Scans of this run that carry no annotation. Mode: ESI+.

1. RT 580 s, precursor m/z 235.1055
235.106 100
151.039 47
111.053 17

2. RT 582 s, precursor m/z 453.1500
448.145 100
430.134 32
249.094 27
350.178 22
248.086 18
425.129 14
262.101 13
453.149 12
207.047 12
235.078 7
290.133 7
412.122 6
329.050 6
234.070 6
247.042 5
275.071 5
247.097 5
263.110 5

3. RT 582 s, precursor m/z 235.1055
235.105 100
151.038 45
111.053 18

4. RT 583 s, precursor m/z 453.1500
448.145 100
248.086 53
235.078 41
430.134 32
425.129 29
234.070 26
249.094 19
290.133 13
453.150 11
315.034 11
341.049 11
288.983 10
327.034 9
369.082 9
289.087 9
233.026 9
209.026 8
329.052 8

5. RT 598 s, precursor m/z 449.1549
421.133 100
133.064 49
403.122 34
431.311 17
383.096 17
426.137 12
444.150 11
361.307 10
387.321 5
367.105 4
445.166 4

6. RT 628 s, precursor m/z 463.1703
435.148 100
440.154 83
458.164 72
417.138 23
463.172 22
422.143 12
397.113 9
379.100 4
453.161 3

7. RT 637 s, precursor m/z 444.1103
142.939 100

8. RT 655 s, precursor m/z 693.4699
412.198 100
693.467 58
457.375 21
109.101 3

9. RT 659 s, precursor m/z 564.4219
564.422 100
459.343 83
488.369 81
532.395 48
456.343 32
500.369 27
427.317 21
207.098 21
489.372 16
163.072 13
468.343 12
283.150 12
195.098 12
177.088 10
439.317 10
460.346 9
239.125 8
533.399 7

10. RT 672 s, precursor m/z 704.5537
375.297 100
306.178 77
546.422 60
363.225 55
446.334 55
347.230 39
562.417 38
325.160 28
460.349 19
235.141 19
362.241 18
502.396 17
390.270 16
348.225 16
320.193 16
474.366 14
376.255 12
488.382 10

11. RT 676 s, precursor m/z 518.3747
361.192 100
417.254 81
473.316 20
346.274 9
431.235 7
331.398 6
219.173 5
168.815 5
60.049 5
431.180 5
122.043 5
188.043 5
146.068 5
58.058 5

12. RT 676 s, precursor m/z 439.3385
439.340 100
371.162 38
383.140 10
327.078 7
354.171 5
89.059 3
389.170 2
142.938 2
151.119 2
65.918 2
299.052 2
257.961 2
232.206 2
109.100 2
260.126 1
89.938 1

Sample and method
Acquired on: LTQ Orbitrap Elite
Study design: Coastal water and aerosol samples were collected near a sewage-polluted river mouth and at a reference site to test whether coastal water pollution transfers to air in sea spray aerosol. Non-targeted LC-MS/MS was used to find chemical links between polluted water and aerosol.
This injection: material: sea spray aerosol on filter; run type: standard
Data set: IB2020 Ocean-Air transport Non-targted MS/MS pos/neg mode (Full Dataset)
